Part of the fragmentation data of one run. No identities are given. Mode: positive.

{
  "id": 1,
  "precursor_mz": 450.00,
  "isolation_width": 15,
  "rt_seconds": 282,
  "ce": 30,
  "peaks": {"57.0707": 245, "58.0658": 98, "67.0549": 168, "69.0705": 214, "71.0861": 236, "80.9483": 119, "81.0704": 193, "83.0860": 134, "89.0603": 142, "93.0366": 95, "95.0858": 197, "97.0654": 131, "105.0701": 1000, "106.0734": 129, "107.0858": 119, "109.1015": 186, "119.0858": 99, "121.1017": 106, "127.0756": 94, "134.0967": 115, "149.0233": 607, "167.0339": 117, "198.1282": 338, "198.1853": 204, "203.2799": 92, "216.1389": 124, "260.1434": 191, "289.1608": 95, "381.7983": 100, "412.2990": 212, "428.1343": 594, "429.1383": 192, "445.1600": 495, "446.1615": 197, "449.3125": 274, "450.3185": 139}
}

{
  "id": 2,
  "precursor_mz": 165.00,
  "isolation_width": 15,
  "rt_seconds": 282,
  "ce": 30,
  "peaks": {"51.9407": 387, "55.0550": 303, "56.9430": 277, "67.9356": 291, "69.0705": 332, "72.0450": 396, "72.9378": 547, "81.0704": 618, "83.0861": 387, "84.9602": 628, "89.0715": 548, "90.9482": 844, "93.0703": 414, "95.0494": 412, "95.0859": 365, "104.9636": 863, "105.0338": 678, "105.0702": 316, "107.0857": 571, "108.9585": 278, "109.0650": 655, "109.1015": 325, "119.9510": 391, "121.1012": 311, "122.9740": 822, "123.0804": 554, "132.9586": 1000, "149.0233": 842, "150.9688": 416, "153.0908": 261, "158.1537": 319, "161.0958": 445, "163.0387": 775, "163.0750": 275, "163.1116": 656, "163.1233": 284}
}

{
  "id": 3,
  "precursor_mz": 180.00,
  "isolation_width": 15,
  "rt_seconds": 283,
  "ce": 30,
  "peaks": {"51.9408": 368, "55.0550": 250, "57.0343": 1000, "57.0707": 233, "61.0114": 284, "67.0549": 215, "67.9356": 245, "69.0706": 269, "72.9377": 227, "79.0218": 365, "81.0704": 415, "83.0860": 253, "88.0221": 213, "93.0702": 258, "95.0859": 437, "102.9482": 254, "105.0338": 421, "105.0701": 210, "107.0857": 314, "109.1016": 226, "116.9663": 262, "119.0855": 224, "119.9510": 380, "121.1013": 344, "123.0805": 487, "132.9588": 582, "134.9560": 423, "149.0233": 387, "150.9509": 626, "152.9663": 423, "159.0131": 634, "163.9771": 438, "168.9612": 337, "173.0785": 324, "177.9564": 321, "179.1059": 232}
}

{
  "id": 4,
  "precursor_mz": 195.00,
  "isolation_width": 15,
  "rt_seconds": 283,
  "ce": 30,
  "peaks": {"55.0551": 291, "57.0707": 729, "67.0549": 234, "69.0706": 361, "71.0497": 213, "74.0970": 714, "81.0704": 504, "83.0860": 260, "84.9601": 215, "89.0602": 423, "93.0370": 180, "93.0703": 298, "95.0495": 403, "95.0860": 510, "97.0652": 190, "100.0762": 237, "105.0700": 245, "107.0858": 444, "109.0651": 205, "109.1013": 363, "111.0809": 195, "119.0858": 296, "121.1012": 375, "123.0805": 279, "132.9585": 192, "133.1008": 260, "135.0439": 646, "135.1168": 264, "137.0960": 242, "139.1116": 1000, "145.1010": 207, "149.0597": 187, "167.0701": 318, "193.1212": 181, "194.1173": 876, "195.1741": 648}
}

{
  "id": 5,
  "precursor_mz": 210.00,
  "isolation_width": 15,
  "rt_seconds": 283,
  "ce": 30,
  "peaks": {"55.0550": 146, "57.0706": 179, "67.0548": 149, "69.0705": 242, "71.0498": 1000, "79.0547": 92, "81.0703": 314, "83.0861": 126, "91.0546": 98, "93.0702": 198, "95.0495": 158, "95.0859": 399, "97.1016": 102, "98.9844": 108, "105.0699": 156, "107.0858": 295, "109.1014": 340, "119.0856": 139, "121.1013": 328, "123.1167": 123, "133.1012": 199, "135.1166": 207, "141.0002": 210, "147.1166": 229, "149.0231": 93, "149.1325": 202, "158.0272": 156, "161.0958": 89, "177.9564": 95, "192.9613": 88, "202.9637": 107, "203.1793": 293, "205.1951": 179, "207.1740": 94, "209.1158": 90, "209.1532": 207}
}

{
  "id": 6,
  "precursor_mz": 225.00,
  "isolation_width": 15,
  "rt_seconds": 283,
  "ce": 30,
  "peaks": {"53.0394": 173, "55.0550": 176, "57.0707": 316, "58.0659": 314, "60.0816": 151, "67.0550": 188, "69.0706": 321, "79.0549": 227, "81.0705": 342, "83.0860": 175, "90.9770": 204, "91.0544": 255, "93.0373": 176, "93.0703": 682, "95.0495": 374, "95.0859": 348, "105.0700": 141, "107.0858": 206, "109.1013": 223, "119.0493": 168, "121.0649": 253, "121.1010": 184, "123.0807": 154, "133.1012": 224, "141.0003": 265, "147.1169": 198, "151.1121": 173, "165.0544": 494, "192.9618": 230, "219.0467": 252, "219.1740": 185, "221.1902": 174, "222.1124": 330, "223.0626": 149, "224.1280": 1000, "225.0427": 971}
}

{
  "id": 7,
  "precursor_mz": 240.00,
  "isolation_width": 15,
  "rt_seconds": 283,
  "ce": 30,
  "peaks": {"51.9407": 84, "55.0550": 103, "57.0706": 482, "58.0659": 1000, "67.0549": 154, "69.0705": 134, "71.0861": 77, "72.9377": 88, "81.0704": 391, "83.0861": 123, "89.0602": 125, "91.0545": 286, "93.0372": 185, "93.0703": 100, "95.0859": 290, "105.0337": 127, "107.0859": 126, "109.1014": 164, "119.0854": 86, "121.1011": 137, "123.0802": 105, "123.1169": 366, "135.0805": 91, "179.1063": 180, "202.0771": 109, "208.8831": 97, "209.1169": 96, "217.1011": 276, "218.8689": 116, "226.8933": 302, "235.1689": 787, "236.1732": 126, "236.8777": 81, "237.0789": 238, "237.1478": 138, "239.0692": 124}
}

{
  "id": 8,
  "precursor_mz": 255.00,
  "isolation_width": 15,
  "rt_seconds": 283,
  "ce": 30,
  "peaks": {"51.9407": 335, "55.0550": 199, "57.0706": 1000, "67.0549": 346, "69.0706": 400, "71.0861": 327, "72.9377": 190, "79.0548": 191, "81.0704": 579, "83.0861": 259, "85.0653": 146, "85.1015": 201, "90.9480": 244, "91.0548": 212, "93.0372": 312, "93.0703": 184, "95.0859": 636, "97.0652": 182, "97.1015": 193, "98.9844": 342, "105.0702": 318, "107.0858": 197, "109.1015": 343, "119.0855": 154, "121.1012": 233, "123.1170": 191, "135.1167": 198, "161.0957": 366, "192.9622": 143, "193.1219": 537, "209.1170": 487, "218.8682": 426, "219.8747": 184, "220.8843": 182, "249.1843": 959, "250.1877": 146}
}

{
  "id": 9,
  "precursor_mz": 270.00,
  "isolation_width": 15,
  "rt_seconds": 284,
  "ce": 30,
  "peaks": {"51.9408": 364, "55.0550": 251, "57.0706": 925, "67.0550": 359, "69.0706": 545, "70.0658": 156, "71.0862": 1000, "81.0704": 652, "83.0860": 440, "85.1016": 279, "88.0763": 330, "93.0371": 397, "93.0702": 186, "95.0859": 753, "97.1014": 274, "98.9844": 162, "99.0807": 313, "105.0337": 151, "105.0702": 696, "106.0867": 216, "107.0855": 254, "109.1014": 459, "111.1170": 201, "119.0855": 178, "121.1014": 358, "123.0804": 168, "123.1169": 281, "133.1011": 180, "135.1167": 231, "218.8685": 748, "219.8741": 220, "220.8859": 252, "236.8787": 207, "256.2630": 154, "263.0940": 173, "265.1791": 168}
}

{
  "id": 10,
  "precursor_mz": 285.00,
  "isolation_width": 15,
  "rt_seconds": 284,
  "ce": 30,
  "peaks": {"51.9407": 216, "55.0550": 359, "57.0707": 512, "67.0549": 407, "69.0705": 559, "71.0863": 312, "72.9378": 166, "81.0704": 650, "83.0861": 361, "85.1018": 183, "88.0762": 763, "89.0603": 198, "93.0371": 244, "93.0704": 243, "95.0859": 873, "97.1014": 279, "102.9484": 171, "105.0701": 159, "106.0865": 1000, "107.0854": 230, "109.1015": 447, "121.1013": 238, "123.1165": 198, "135.1166": 182, "149.0237": 258, "208.8829": 194, "218.8683": 492, "220.8840": 188, "236.8792": 159, "242.2468": 181, "263.0932": 619, "281.1043": 163, "281.1727": 304, "282.2206": 190, "283.2627": 538, "284.2949": 191}
}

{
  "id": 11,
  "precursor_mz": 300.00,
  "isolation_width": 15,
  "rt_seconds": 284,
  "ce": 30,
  "peaks": {"55.0550": 191, "57.0707": 825, "67.0549": 419, "69.0705": 545, "71.0863": 293, "79.0548": 194, "81.0705": 585, "83.0859": 418, "93.0371": 393, "93.0702": 262, "95.0860": 669, "97.0653": 206, "97.1016": 246, "105.0704": 394, "107.0857": 251, "109.1013": 491, "119.0858": 197, "121.1012": 322, "123.0804": 217, "133.1014": 184, "135.1168": 257, "137.1327": 167, "147.1165": 202, "149.0235": 199, "163.1112": 165, "191.1437": 216, "218.8684": 574, "236.8783": 196, "240.2325": 386, "279.2307": 436, "283.0298": 185, "293.1738": 193, "295.1898": 254, "299.0618": 1000, "299.1104": 483, "300.0625": 255}
}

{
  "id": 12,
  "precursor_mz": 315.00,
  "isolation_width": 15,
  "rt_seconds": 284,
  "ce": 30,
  "peaks": {"55.0551": 131, "57.0707": 438, "67.0549": 173, "69.0707": 208, "71.0499": 252, "71.0861": 107, "75.0268": 131, "77.0423": 152, "81.0703": 217, "83.0860": 145, "91.0587": 179, "93.0371": 514, "95.0861": 289, "97.0651": 112, "97.1017": 89, "105.0700": 117, "107.0857": 120, "109.0650": 86, "109.1012": 200, "111.0443": 153, "121.1014": 152, "123.0806": 99, "123.1170": 94, "153.0547": 113, "191.1071": 107, "209.1171": 1000, "210.1208": 123, "215.1277": 503, "218.8691": 102, "237.1118": 833, "238.1155": 113, "255.1223": 371, "293.1744": 177, "311.1852": 352, "313.1341": 95, "313.2713": 92}
}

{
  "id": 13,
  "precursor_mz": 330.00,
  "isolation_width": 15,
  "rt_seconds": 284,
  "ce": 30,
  "peaks": {"55.0550": 28, "57.0706": 69, "61.0112": 20, "62.9904": 21, "67.0548": 29, "69.0704": 43, "71.0861": 27, "75.0267": 235, "81.0703": 63, "83.0862": 49, "89.0599": 28, "91.0543": 23, "93.0371": 1000, "93.0702": 21, "94.0365": 39, "95.0164": 79, "95.0337": 38, "95.0860": 74, "97.0650": 23, "97.1015": 25, "98.9845": 82, "105.0699": 48, "107.0855": 27, "109.1014": 70, "119.0855": 25, "121.1013": 31, "123.1165": 33, "174.9920": 20, "237.1124": 26, "323.2786": 28, "325.1611": 40, "325.2917": 344, "326.2943": 92, "327.0763": 21}
}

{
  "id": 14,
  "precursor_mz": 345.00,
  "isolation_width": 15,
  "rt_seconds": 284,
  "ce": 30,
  "peaks": {"55.0550": 75, "57.0706": 117, "58.0658": 120, "59.0321": 50, "61.0111": 93, "67.0548": 70, "69.0705": 104, "71.0862": 50, "73.0474": 52, "75.0266": 230, "77.0423": 338, "79.0215": 81, "81.0704": 133, "83.0860": 101, "91.0579": 367, "93.0370": 1000, "95.0162": 57, "95.0859": 115, "97.1017": 87, "105.0695": 211, "109.1012": 66, "111.0471": 41, "119.0879": 42, "121.1012": 49, "123.1166": 55, "240.2316": 163, "300.2307": 80, "323.2760": 91, "329.3228": 466, "330.3256": 109, "339.2712": 47, "341.2832": 76, "342.2433": 126, "342.2644": 53, "343.3394": 49, "344.2374": 81}
}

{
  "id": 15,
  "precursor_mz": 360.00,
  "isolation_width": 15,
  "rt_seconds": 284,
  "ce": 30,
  "peaks": {"57.0705": 64, "67.0547": 42, "69.0706": 73, "71.0860": 31, "75.0266": 78, "79.0545": 68, "81.0704": 101, "83.0858": 45, "91.0541": 29, "93.0370": 283, "93.0699": 33, "95.0860": 106, "97.0645": 28, "103.0544": 35, "103.0757": 38, "105.0701": 1000, "106.0735": 97, "107.0520": 53, "107.0857": 41, "109.1016": 75, "121.1009": 49, "123.1166": 34, "214.1217": 55, "235.0760": 29, "240.1010": 42, "240.1370": 32, "256.1326": 99, "298.2170": 114, "299.2184": 31, "322.2149": 52, "323.2756": 34, "337.2559": 43, "340.2267": 421, "341.2297": 144, "358.2370": 862, "359.2417": 230}
}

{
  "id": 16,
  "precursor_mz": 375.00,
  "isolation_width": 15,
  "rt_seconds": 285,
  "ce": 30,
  "peaks": {"57.0706": 44, "67.0550": 30, "69.0706": 43, "72.0814": 294, "75.0266": 25, "79.0546": 40, "81.0704": 40, "83.0859": 21, "89.0604": 25, "93.0370": 93, "95.0161": 30, "95.0859": 29, "97.0649": 25, "103.0543": 34, "105.0702": 714, "106.0735": 69, "107.0855": 27, "109.1012": 47, "119.0852": 26, "121.1013": 24, "123.0810": 21, "123.1169": 23, "259.1305": 22, "266.9597": 24, "268.2061": 64, "370.2511": 33, "371.1637": 21, "372.2307": 134, "372.2693": 1000, "373.2340": 40, "373.2728": 318, "374.2761": 49}
}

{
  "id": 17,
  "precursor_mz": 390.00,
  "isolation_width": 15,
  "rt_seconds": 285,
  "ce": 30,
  "peaks": {"55.0549": 70, "57.0706": 179, "58.0660": 62, "67.0549": 75, "69.0707": 166, "71.0862": 283, "79.0548": 92, "80.9486": 67, "81.0704": 165, "83.0860": 110, "89.0603": 60, "91.0546": 79, "91.7612": 85, "93.0366": 106, "93.0702": 127, "95.0861": 205, "105.0704": 281, "107.0858": 76, "109.1016": 126, "112.1117": 100, "119.0858": 61, "121.1016": 73, "123.0809": 91, "123.1168": 77, "133.0863": 65, "134.0965": 64, "149.0233": 1000, "150.0270": 87, "167.0340": 146, "197.2010": 522, "198.1274": 63, "198.1857": 118, "377.3520": 289, "378.3516": 61, "385.2342": 88, "390.3165": 131}
}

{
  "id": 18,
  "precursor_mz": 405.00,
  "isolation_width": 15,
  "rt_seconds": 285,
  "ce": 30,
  "peaks": {"50.7571": 248, "55.0550": 508, "57.0707": 667, "59.0499": 213, "59.8350": 225, "69.0341": 245, "69.0705": 616, "71.0861": 764, "73.0293": 292, "80.9482": 264, "81.0705": 682, "83.0862": 313, "89.0605": 356, "93.0369": 400, "93.0706": 278, "95.0859": 981, "97.1012": 274, "99.4848": 259, "105.0340": 660, "105.0701": 1000, "107.0859": 409, "109.0649": 392, "109.1017": 514, "111.0805": 286, "119.0856": 357, "121.1012": 448, "123.0806": 510, "145.1005": 302, "190.1620": 298, "191.1176": 864, "222.9292": 301, "276.0571": 291}
}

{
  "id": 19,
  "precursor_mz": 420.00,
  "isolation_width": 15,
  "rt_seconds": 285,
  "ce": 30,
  "peaks": {"57.0706": 527, "69.0705": 134, "71.0862": 985, "75.0266": 72, "80.9483": 65, "81.0705": 114, "83.0860": 113, "85.1017": 658, "89.0600": 98, "91.0542": 63, "93.0370": 59, "93.0704": 62, "95.0859": 144, "97.0644": 60, "105.0701": 321, "107.0858": 88, "109.1017": 78, "119.0857": 833, "120.0893": 148, "121.0285": 115, "123.0806": 73, "127.1480": 177, "149.0232": 1000, "150.0270": 77, "167.0342": 68, "197.6732": 53, "285.1518": 85, "313.8023": 55, "381.7973": 66, "413.2673": 89, "414.2231": 56, "415.2104": 65, "416.2114": 60, "417.3288": 147, "418.3381": 85, "419.3088": 106}
}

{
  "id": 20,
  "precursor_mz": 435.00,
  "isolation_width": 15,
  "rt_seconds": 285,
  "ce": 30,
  "peaks": {"57.0707": 78, "69.0705": 59, "71.0861": 66, "72.0817": 36, "79.0548": 86, "81.0704": 46, "83.0859": 36, "85.1014": 31, "89.0601": 53, "90.9771": 71, "91.0550": 42, "91.7615": 61, "93.0370": 38, "93.0704": 61, "95.0860": 70, "97.0650": 42, "97.1019": 50, "98.9847": 67, "101.5824": 33, "105.0701": 1000, "106.0734": 88, "107.0861": 39, "108.0516": 31, "109.1016": 60, "115.0754": 34, "119.0856": 48, "152.3688": 32, "296.6416": 31, "306.2227": 62, "329.2247": 34, "421.1378": 33, "428.2947": 466, "429.2932": 166, "433.3282": 278, "434.3263": 87, "435.1480": 39}
}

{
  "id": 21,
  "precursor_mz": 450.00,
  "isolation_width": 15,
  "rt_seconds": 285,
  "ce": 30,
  "peaks": {"51.9408": 131, "55.0551": 159, "57.0707": 252, "58.0659": 111, "69.0705": 115, "70.0656": 105, "71.0861": 199, "73.4571": 97, "76.8397": 105, "79.0548": 198, "80.7903": 95, "81.0705": 316, "83.0859": 195, "85.1015": 131, "93.0369": 146, "95.0860": 245, "97.0653": 113, "105.0339": 138, "105.0703": 792, "109.1016": 171, "125.0964": 144, "149.0231": 579, "154.0499": 117, "167.0340": 165, "308.8065": 135, "334.5618": 125, "336.8040": 161, "340.2214": 117, "354.8112": 131, "410.1203": 117, "412.2986": 162, "428.1346": 1000, "429.1376": 337, "445.1602": 617, "449.3178": 175, "450.3184": 143}
}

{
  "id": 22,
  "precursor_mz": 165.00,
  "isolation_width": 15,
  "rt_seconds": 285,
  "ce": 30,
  "peaks": {"51.9408": 388, "55.0551": 274, "69.0705": 433, "72.0451": 471, "72.9378": 484, "79.0548": 330, "81.0704": 887, "83.0860": 391, "84.9602": 731, "89.0715": 702, "90.9482": 825, "91.0547": 270, "93.0703": 478, "95.0495": 516, "95.0860": 494, "104.9636": 922, "105.0338": 644, "105.0702": 430, "107.0858": 759, "108.9585": 338, "109.0650": 674, "109.1016": 345, "119.0856": 300, "119.9510": 456, "121.1012": 422, "122.9740": 921, "123.0804": 592, "132.9586": 938, "149.0233": 586, "150.9689": 468, "158.1536": 359, "161.0961": 395, "163.0389": 1000, "163.1115": 783, "163.1234": 332, "163.1477": 372}
}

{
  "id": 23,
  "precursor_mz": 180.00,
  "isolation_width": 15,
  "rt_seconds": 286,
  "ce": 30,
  "peaks": {"51.9408": 412, "57.0343": 1000, "57.0706": 360, "61.0114": 287, "67.0548": 264, "67.9356": 247, "69.0705": 363, "79.0218": 370, "81.0704": 418, "83.0860": 280, "93.0703": 273, "95.0859": 479, "102.9485": 292, "103.0756": 252, "105.0338": 464, "107.0857": 280, "109.1013": 300, "116.9662": 281, "119.0856": 291, "119.9511": 415, "121.1013": 388, "123.0804": 449, "123.1169": 241, "132.9587": 646, "134.9562": 473, "149.0232": 791, "150.9511": 604, "152.9666": 442, "159.0130": 651, "163.0388": 286, "163.9770": 552, "168.9615": 371, "173.0787": 302, "177.9561": 358, "178.1075": 235, "179.1059": 245}
}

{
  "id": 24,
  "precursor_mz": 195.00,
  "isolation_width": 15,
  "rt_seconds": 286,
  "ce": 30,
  "peaks": {"55.0550": 275, "57.0707": 555, "58.0659": 187, "67.0550": 262, "69.0705": 349, "71.0497": 177, "74.0970": 756, "79.0547": 212, "81.0704": 556, "83.0861": 335, "89.0602": 467, "93.0704": 294, "95.0495": 403, "95.0860": 614, "97.0651": 227, "100.0759": 252, "105.0701": 254, "107.0858": 336, "109.0649": 179, "109.1013": 433, "119.0856": 319, "121.1014": 360, "123.0807": 265, "123.1166": 227, "132.9579": 193, "133.1011": 231, "135.0440": 480, "135.1168": 403, "137.0958": 219, "139.1115": 548, "145.1011": 246, "167.0707": 336, "191.1791": 280, "193.1589": 216, "194.1173": 1000, "195.1742": 537}
}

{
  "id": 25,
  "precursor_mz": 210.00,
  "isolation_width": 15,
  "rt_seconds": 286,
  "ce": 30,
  "peaks": {"55.0550": 146, "57.0707": 613, "67.0550": 189, "69.0706": 252, "71.0499": 792, "79.0549": 126, "81.0704": 462, "83.0861": 181, "91.0547": 133, "93.0702": 242, "95.0495": 229, "95.0860": 605, "97.1015": 119, "98.9845": 241, "105.0701": 301, "107.0858": 415, "109.1014": 482, "119.0856": 318, "121.1013": 339, "123.1168": 193, "133.1011": 392, "135.1167": 207, "141.0003": 412, "147.1167": 458, "149.0233": 1000, "149.1324": 192, "158.0272": 269, "161.1325": 167, "163.9769": 120, "177.9567": 133, "202.9638": 163, "203.1794": 745, "204.1831": 152, "205.1949": 125, "207.1739": 158, "209.1533": 220}
}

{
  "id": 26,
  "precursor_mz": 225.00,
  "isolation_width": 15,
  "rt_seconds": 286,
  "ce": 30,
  "peaks": {"53.0394": 191, "55.0549": 222, "57.0707": 353, "58.0659": 291, "67.0549": 271, "69.0705": 565, "79.0548": 325, "81.0704": 863, "83.0860": 227, "90.9771": 286, "91.0545": 261, "93.0703": 640, "95.0495": 391, "95.0859": 531, "105.0701": 294, "107.0858": 388, "109.1014": 456, "119.0857": 254, "121.0647": 263, "121.1013": 322, "123.1170": 255, "133.1012": 371, "135.1167": 226, "141.0004": 320, "147.1167": 318, "149.0234": 337, "151.1116": 190, "165.0545": 410, "192.9624": 192, "203.1792": 262, "219.0471": 240, "219.1737": 192, "221.1898": 643, "222.1124": 253, "224.1280": 1000, "225.0427": 854}
}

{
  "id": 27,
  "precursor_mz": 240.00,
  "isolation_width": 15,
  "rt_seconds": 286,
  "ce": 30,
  "peaks": {"51.9408": 84, "55.0550": 109, "57.0707": 473, "58.0659": 1000, "62.0608": 84, "67.0549": 178, "69.0706": 281, "71.0863": 101, "81.0705": 458, "83.0862": 127, "89.0605": 121, "91.0546": 254, "93.0371": 169, "93.0703": 122, "95.0859": 348, "97.1017": 97, "105.0338": 86, "105.0703": 101, "107.0857": 148, "109.1015": 246, "119.0858": 100, "121.1011": 146, "123.1169": 324, "135.0804": 111, "179.1063": 104, "208.8831": 86, "217.1017": 94, "218.8682": 96, "226.8934": 241, "235.1689": 390, "236.1738": 93, "236.8785": 99, "237.0784": 165, "237.1478": 144, "239.0699": 103, "239.2002": 124}
}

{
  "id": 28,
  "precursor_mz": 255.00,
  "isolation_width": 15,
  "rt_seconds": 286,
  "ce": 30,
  "peaks": {"51.9408": 413, "55.0551": 396, "57.0707": 936, "67.0549": 436, "69.0706": 561, "71.0498": 195, "71.0863": 503, "72.9378": 274, "79.0547": 242, "81.0704": 784, "83.0861": 425, "85.1019": 283, "90.9483": 346, "91.0546": 225, "93.0372": 387, "93.0703": 268, "95.0860": 712, "97.0651": 212, "97.1016": 201, "98.9846": 385, "105.0702": 1000, "107.0859": 375, "109.1015": 469, "121.1015": 186, "122.0966": 523, "123.1168": 286, "133.1012": 202, "193.1222": 185, "209.1175": 456, "218.8680": 491, "220.8835": 184, "237.1119": 210, "243.0673": 206, "249.1840": 535, "251.1266": 190, "251.2001": 189}
}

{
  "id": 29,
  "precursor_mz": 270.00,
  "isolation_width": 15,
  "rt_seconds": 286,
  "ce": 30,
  "peaks": {"51.9408": 403, "55.0550": 316, "57.0707": 990, "67.0549": 397, "69.0706": 828, "70.0657": 193, "71.0863": 626, "81.0704": 660, "83.0861": 573, "85.1016": 265, "88.0761": 346, "91.0547": 176, "93.0372": 302, "93.0702": 259, "95.0860": 737, "97.1015": 294, "98.9846": 1000, "105.0700": 412, "106.0865": 199, "107.0858": 354, "109.1015": 894, "111.1171": 267, "119.0855": 180, "121.1013": 298, "123.0806": 184, "123.1170": 397, "127.1118": 195, "135.1168": 249, "137.1323": 210, "191.1790": 166, "218.8682": 757, "219.8717": 171, "220.8838": 162, "236.8780": 232, "263.0934": 169, "263.2369": 208}
}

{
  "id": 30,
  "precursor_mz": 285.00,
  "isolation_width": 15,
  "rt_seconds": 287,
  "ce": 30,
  "peaks": {"51.9408": 137, "55.0551": 195, "57.0707": 480, "67.0549": 226, "69.0706": 269, "71.0861": 161, "79.0549": 95, "81.0704": 417, "83.0861": 260, "88.0762": 195, "89.0604": 99, "93.0373": 148, "93.0704": 143, "95.0859": 452, "97.1016": 117, "102.9486": 102, "105.0702": 126, "106.0866": 221, "107.0856": 152, "109.1015": 333, "121.1011": 147, "123.1172": 141, "135.1166": 116, "149.0234": 1000, "150.0267": 96, "218.8685": 302, "220.8842": 158, "236.8778": 114, "242.2472": 116, "263.0934": 257, "263.2372": 102, "279.2321": 94, "280.2632": 91, "281.1731": 98, "283.2628": 365, "285.2214": 106}
}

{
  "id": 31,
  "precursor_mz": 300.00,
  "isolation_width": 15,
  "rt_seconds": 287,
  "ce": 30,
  "peaks": {"55.0550": 365, "57.0707": 859, "58.0659": 190, "67.0550": 421, "69.0705": 446, "71.0498": 261, "71.0862": 263, "81.0705": 737, "83.0860": 345, "91.0542": 515, "93.0372": 462, "93.0704": 355, "95.0858": 706, "97.0649": 194, "97.1015": 208, "105.0701": 247, "107.0861": 379, "109.1014": 545, "119.0857": 205, "121.1011": 352, "123.1168": 264, "133.1011": 225, "135.1167": 258, "149.0234": 218, "151.1116": 196, "212.2373": 196, "218.8684": 562, "221.1174": 208, "245.0791": 184, "279.2324": 473, "283.0279": 323, "293.1744": 264, "296.2588": 223, "299.0620": 1000, "299.1112": 391, "300.0627": 411}
}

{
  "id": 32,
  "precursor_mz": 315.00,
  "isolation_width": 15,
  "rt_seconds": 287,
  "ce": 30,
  "peaks": {"55.0549": 138, "57.0707": 475, "67.0548": 119, "69.0706": 254, "71.0499": 181, "71.0862": 145, "75.0268": 113, "77.0423": 217, "81.0705": 276, "83.0862": 197, "91.0544": 158, "91.0584": 124, "93.0371": 613, "93.0703": 126, "95.0858": 262, "97.1016": 137, "105.0696": 173, "109.1014": 188, "111.0444": 163, "121.1013": 143, "123.0809": 98, "153.0549": 154, "163.1120": 113, "209.1171": 1000, "210.1205": 148, "215.1276": 303, "218.8682": 131, "219.1752": 95, "237.1120": 874, "247.1692": 121, "255.1225": 354, "293.1748": 152, "299.0607": 131, "311.1861": 250, "313.2740": 108, "315.1570": 120}
}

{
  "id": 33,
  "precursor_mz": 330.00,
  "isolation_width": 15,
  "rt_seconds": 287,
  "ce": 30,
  "peaks": {"55.0550": 23, "57.0707": 57, "67.0549": 56, "69.0706": 51, "75.0267": 242, "77.0422": 24, "81.0703": 60, "83.0859": 38, "89.0600": 25, "93.0371": 1000, "93.0702": 24, "94.0366": 43, "95.0164": 81, "95.0337": 48, "95.0859": 79, "97.0651": 22, "97.1016": 29, "98.9845": 64, "105.0701": 47, "107.0857": 29, "109.1012": 67, "119.0857": 29, "121.1012": 27, "123.0804": 22, "123.1170": 29, "218.8679": 25, "237.1117": 22, "323.2778": 24, "325.1617": 21, "325.2920": 369, "326.2947": 105}
}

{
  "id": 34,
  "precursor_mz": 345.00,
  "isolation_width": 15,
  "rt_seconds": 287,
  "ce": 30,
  "peaks": {"55.0550": 71, "57.0707": 119, "58.0659": 115, "59.0319": 62, "61.0112": 72, "67.0549": 90, "69.0705": 119, "71.0863": 71, "73.0475": 49, "75.0267": 247, "77.0423": 348, "79.0216": 104, "81.0705": 145, "83.0860": 122, "91.0580": 330, "93.0371": 1000, "95.0164": 84, "95.0859": 134, "97.1015": 85, "105.0705": 154, "107.0860": 48, "109.1016": 71, "121.1014": 49, "123.1169": 56, "133.1026": 49, "145.1037": 48, "240.2321": 106, "323.2760": 142, "329.3232": 472, "330.3268": 121, "339.2736": 91, "341.2852": 109, "342.2434": 78, "342.2653": 50, "343.3383": 60, "344.2367": 53}
}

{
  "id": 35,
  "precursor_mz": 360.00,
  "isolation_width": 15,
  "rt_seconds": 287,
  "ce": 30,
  "peaks": {"79.0547": 22, "93.0371": 57, "95.0858": 23, "105.0702": 866, "106.0736": 70, "109.1012": 24, "214.1230": 72, "240.1021": 60, "241.1072": 22, "256.1330": 113, "297.2094": 29, "298.2164": 121, "299.2191": 24, "316.2267": 26, "322.2159": 55, "340.2270": 547, "341.2303": 123, "358.2372": 1000, "359.2408": 262, "360.2429": 48}
}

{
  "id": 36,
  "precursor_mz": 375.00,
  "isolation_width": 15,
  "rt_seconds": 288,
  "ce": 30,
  "peaks": {"55.0549": 47, "57.0706": 81, "67.0548": 46, "69.0705": 79, "71.0862": 41, "72.0815": 302, "75.0265": 40, "79.0547": 70, "81.0704": 67, "83.0859": 59, "89.0602": 43, "91.0582": 54, "93.0370": 159, "95.0163": 43, "95.0862": 105, "101.0601": 39, "105.0338": 49, "105.0702": 863, "106.0735": 83, "107.0858": 54, "109.1014": 89, "121.1012": 49, "123.1166": 45, "149.0233": 59, "222.9692": 85, "248.9479": 40, "259.1298": 112, "266.9581": 187, "284.9672": 43, "314.2106": 40, "323.0216": 78, "372.2303": 152, "372.2697": 1000, "373.2330": 55, "373.2724": 413, "374.2773": 52}
}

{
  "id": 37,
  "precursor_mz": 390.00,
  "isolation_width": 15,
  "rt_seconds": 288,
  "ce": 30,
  "peaks": {"55.0550": 138, "57.0707": 228, "67.0550": 74, "69.0705": 137, "71.0863": 231, "80.9486": 76, "81.0705": 116, "83.0497": 65, "83.0860": 91, "85.0653": 58, "89.0602": 70, "93.0371": 167, "93.0704": 119, "95.0859": 156, "97.1017": 80, "99.0441": 74, "105.0335": 63, "105.0698": 253, "107.0858": 139, "109.1013": 131, "112.1123": 85, "121.1014": 67, "123.0806": 59, "149.0233": 1000, "150.0269": 115, "158.0972": 52, "162.0978": 64, "167.0341": 159, "167.0556": 81, "180.1754": 61, "197.2014": 409, "198.1846": 79, "210.1917": 52, "371.2283": 81, "377.3541": 267, "390.3109": 89}
}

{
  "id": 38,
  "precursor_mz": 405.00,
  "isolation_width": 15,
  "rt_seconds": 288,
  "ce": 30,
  "peaks": {"51.9408": 416, "55.0552": 263, "57.0706": 289, "69.0706": 457, "71.0499": 545, "71.0865": 269, "75.0266": 262, "79.0548": 263, "81.0704": 417, "83.0862": 316, "93.0371": 460, "93.0701": 225, "95.0862": 493, "97.0652": 377, "105.0340": 244, "105.0700": 1000, "107.0859": 327, "109.0650": 226, "109.1015": 454, "111.0805": 265, "119.0858": 288, "121.1010": 228, "123.0809": 318, "123.1169": 232, "133.0302": 213, "133.0853": 223, "135.0799": 212, "179.1066": 257, "191.1182": 448, "215.1278": 230, "218.8677": 271, "235.9784": 230, "287.0273": 217, "292.0385": 255, "301.1628": 232, "363.2665": 225}
}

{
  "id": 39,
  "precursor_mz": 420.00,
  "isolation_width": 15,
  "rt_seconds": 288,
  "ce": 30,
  "peaks": {"51.9408": 50, "55.0550": 75, "57.0707": 515, "67.0549": 85, "69.0704": 111, "71.0863": 1000, "80.9487": 65, "81.0704": 50, "83.0497": 69, "83.0861": 77, "84.9598": 50, "85.1016": 450, "86.1051": 46, "90.9771": 70, "91.0548": 126, "93.0371": 126, "93.0699": 71, "95.0861": 136, "105.0703": 276, "106.3923": 47, "107.0859": 79, "109.1013": 65, "119.0856": 685, "120.0895": 83, "121.0289": 53, "121.1018": 71, "123.1169": 68, "127.1481": 201, "128.8572": 47, "149.0232": 941, "167.0332": 61, "237.0888": 48, "285.1524": 66, "293.1749": 71, "413.2679": 73, "419.3055": 124}
}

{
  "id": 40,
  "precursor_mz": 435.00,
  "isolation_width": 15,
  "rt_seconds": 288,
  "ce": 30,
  "peaks": {"55.0550": 94, "57.0707": 118, "67.0547": 72, "69.0704": 65, "71.0861": 47, "79.0549": 83, "80.9481": 64, "81.0703": 142, "83.0496": 48, "85.1019": 63, "89.0601": 96, "90.9772": 230, "91.7614": 77, "93.0371": 79, "93.0703": 73, "95.0859": 123, "97.0648": 61, "97.1015": 48, "98.9844": 138, "103.0548": 56, "105.0702": 1000, "106.0737": 124, "109.1014": 112, "113.0596": 53, "119.0857": 88, "121.1015": 61, "123.1169": 56, "129.0688": 58, "133.0861": 72, "153.0686": 54, "158.9647": 87, "306.2236": 59, "428.2951": 461, "429.2973": 325, "431.3052": 60, "433.3239": 155}
}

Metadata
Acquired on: Thermo Q Exactive Orbitrap
Study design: Affinity purification of His-tagged E. coli essential enzymes and transcription factors overexpressed in E. coli, followed by LC-MS of co-purified endogenous small molecule ligands. Each bait protein was pulled down from cells grown in terrific broth, with standard mixes run for compound identification.
Sample: material: small molecule standard mixes; run type: standard; method: positive ion mode, C18 reversed phase; sample source: standards (STD); pulldowngroup: standards
Dataset: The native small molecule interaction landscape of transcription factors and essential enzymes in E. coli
